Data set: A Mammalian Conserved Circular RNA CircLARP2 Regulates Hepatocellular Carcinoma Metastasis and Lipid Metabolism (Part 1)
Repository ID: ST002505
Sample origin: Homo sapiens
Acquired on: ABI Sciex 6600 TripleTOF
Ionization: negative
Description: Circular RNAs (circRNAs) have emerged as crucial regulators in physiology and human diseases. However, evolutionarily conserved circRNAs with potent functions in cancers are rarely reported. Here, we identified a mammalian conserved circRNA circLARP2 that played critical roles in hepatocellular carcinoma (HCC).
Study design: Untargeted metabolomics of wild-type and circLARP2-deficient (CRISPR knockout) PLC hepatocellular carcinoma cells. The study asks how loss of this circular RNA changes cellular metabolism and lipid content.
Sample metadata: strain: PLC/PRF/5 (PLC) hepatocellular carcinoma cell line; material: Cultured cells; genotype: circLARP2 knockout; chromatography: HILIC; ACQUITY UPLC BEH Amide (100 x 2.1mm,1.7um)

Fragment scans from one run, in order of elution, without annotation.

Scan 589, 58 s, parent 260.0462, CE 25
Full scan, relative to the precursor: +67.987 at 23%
m/z;height
260.046;100
232.050;33
202.049;28
130.087;24
89.023;19
118.050;16
230.035;14
176.009;13
148.043;12
119.053;9

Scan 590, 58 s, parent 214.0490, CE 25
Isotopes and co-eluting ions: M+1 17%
m/z;height
214.048;100
140.011;40
130.087;28
88.040;26
168.066;23
146.045;22
154.947;18
152.995;17
130.061;11
78.958;7
168.027;7
154.061;6
200.985;5
130.050;5

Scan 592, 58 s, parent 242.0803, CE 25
m/z;height
242.080;100
225.149;61
89.023;43
168.043;31
174.956;26
181.160;22
168.028;15
130.087;14
152.995;14
146.961;10
78.958;6
130.060;6
200.053;6
88.999;5
94.897;5

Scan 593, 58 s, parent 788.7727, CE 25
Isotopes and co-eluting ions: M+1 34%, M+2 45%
m/z;height
112.985;100
214.269;80
248.961;72
316.948;33
102.956;33
89.024;33
301.906;32
674.238;29
353.730;27
296.892;26
212.097;24

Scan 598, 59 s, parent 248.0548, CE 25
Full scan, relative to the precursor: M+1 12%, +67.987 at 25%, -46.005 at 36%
m/z;height
180.066;100
202.004;29
202.049;22
146.961;9
248.055;8
203.983;4
118.050;3
112.985;3
164.071;2
202.024;2
163.040;2
109.893;2
164.039;1
154.846;1

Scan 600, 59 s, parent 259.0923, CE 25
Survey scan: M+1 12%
m/z;height
118.050;100
174.956;69
146.961;29
259.091;25
128.035;12
146.938;10
130.086;9
225.124;6
97.908;5
136.033;5
101.075;5
168.804;5
95.006;4

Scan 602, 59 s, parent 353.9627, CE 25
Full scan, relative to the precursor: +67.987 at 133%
m/z;height
118.050;100
202.048;86
186.038;56
270.038;42
100.988;19

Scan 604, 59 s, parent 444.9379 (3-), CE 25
m/z;height
157.011;100
288.080;88
149.061;82
287.074;78
93.034;72
871.707;38
215.000;37
271.079;37
383.859;33
405.519;33
218.843;32
170.094;30
76.755;29
139.343;27

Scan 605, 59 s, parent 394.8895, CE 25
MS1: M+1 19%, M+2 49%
m/z;height
174.956;100
165.979;71
394.888;57
242.945;11
158.978;7
190.929;6
104.953;5

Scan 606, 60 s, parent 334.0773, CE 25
m/z;height
112.985;100
198.074;22
113.988;20
203.982;16
217.871;11
198.050;10
101.879;9
80.960;7

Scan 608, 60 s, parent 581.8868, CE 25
m/z;height
112.985;100
399.900;87
76.813;74

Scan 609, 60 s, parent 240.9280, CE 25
m/z;height
104.953;100
173.104;31
89.023;18
157.011;15
215.233;13
112.984;13
197.061;10
153.339;9
237.522;8
87.685;8
110.833;8
76.137;8
108.933;7
88.962;7
90.089;7

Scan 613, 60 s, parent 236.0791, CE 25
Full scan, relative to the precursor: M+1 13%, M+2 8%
m/z;height
236.079;100
79.939;38
132.048;28
188.111;14
168.028;10
103.919;4
204.106;2
146.938;2
87.924;1
172.132;1
167.975;1
190.928;1

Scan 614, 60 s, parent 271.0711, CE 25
m/z;height
203.083;100
118.050;35
225.066;33
102.956;28
186.930;16
126.905;9
112.985;8
216.823;7
89.024;7
118.930;6
130.061;6
216.799;5

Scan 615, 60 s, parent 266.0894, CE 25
m/z;height
165.979;100
119.035;21
154.062;13
167.974;12
101.023;10
112.985;6
266.086;5
113.988;5
130.086;5
130.062;4
129.975;4
89.024;4
180.066;4
96.959;3
161.811;3
109.002;3

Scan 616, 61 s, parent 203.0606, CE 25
m/z;height
161.013;100
116.050;66
159.092;33
142.066;20
203.059;19
156.999;13
118.050;12
135.029;11
175.988;9
118.966;7
114.938;7
158.998;5
157.048;4
119.053;4
147.884;3
182.177;3
84.969;3

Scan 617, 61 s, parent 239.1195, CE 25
m/z;height
102.956;100
239.119;55
196.995;20
181.050;10
112.985;10
154.947;9
223.028;7
154.062;7
126.904;6
195.139;6
183.069;5
181.069;5
171.103;4

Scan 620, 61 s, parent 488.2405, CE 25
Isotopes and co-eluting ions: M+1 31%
m/z;height
112.985;100
216.841;8
372.191;6
100.918;6

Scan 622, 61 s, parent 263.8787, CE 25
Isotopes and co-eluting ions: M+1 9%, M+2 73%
m/z;height
263.878;100
165.979;57
180.067;20
214.936;5
218.022;3
214.956;3
188.154;2
188.173;2

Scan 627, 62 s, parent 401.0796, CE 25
m/z;height
112.985;100
331.110;30
357.090;18
180.973;11
313.101;10
164.927;6
248.904;6
165.978;5
287.035;4
265.150;4
248.961;4
222.044;4
217.019;3
278.979;3

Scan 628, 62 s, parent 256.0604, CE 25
m/z;height
256.063;100
188.005;96
219.846;95
177.828;86
101.052;74

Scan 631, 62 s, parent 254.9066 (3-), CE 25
m/z;height
102.956;100
186.927;46
112.985;11
216.036;7
520.872;6
526.663;5
151.982;5
248.307;5
196.027;5
348.336;5
275.884;5
415.845;5
174.834;5

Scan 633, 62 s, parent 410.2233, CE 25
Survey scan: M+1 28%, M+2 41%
m/z;height
174.956;100
129.973;49
217.815;44
186.194;44
254.024;43
139.148;40
100.116;36

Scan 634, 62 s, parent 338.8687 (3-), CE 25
m/z;height
102.956;100
112.985;32
213.975;20
213.995;18
265.149;17
271.071;14
225.065;12
170.943;11
271.103;11
187.671;11
118.050;10
650.685;10
526.071;9
193.034;9
206.929;9
101.358;9
756.993;8

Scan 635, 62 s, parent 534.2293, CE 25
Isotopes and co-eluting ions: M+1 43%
m/z;height
115.920;100
158.975;72
218.059;49
142.013;42
123.854;38
274.819;38

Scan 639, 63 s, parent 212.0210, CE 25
m/z;height
154.062;100
126.905;9
128.035;5
168.890;4
125.147;4

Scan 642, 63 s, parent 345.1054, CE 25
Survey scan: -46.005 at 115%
m/z;height
208.953;100
239.041;95
299.100;83
216.136;48
126.086;38
106.006;36

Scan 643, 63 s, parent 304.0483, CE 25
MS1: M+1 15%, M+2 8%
m/z;height
108.942;100
304.047;63
268.027;46
79.939;31
252.050;15
148.022;10
210.093;9
164.017;7
238.070;7
256.079;5
137.006;5
147.014;3
224.054;3
236.017;2
164.983;2
194.098;2
226.069;2
168.027;2

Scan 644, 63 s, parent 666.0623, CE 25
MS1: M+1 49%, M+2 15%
m/z;height
666.062;100
174.956;3
147.649;2
216.330;2
473.464;2

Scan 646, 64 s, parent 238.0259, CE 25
m/z;height
81.934;100
180.066;97
191.974;41
132.048;41
136.932;38
134.044;37
193.954;18
210.020;15
154.062;14
188.110;13
190.106;13
102.956;10
146.839;8
96.960;7
196.200;6
123.019;6
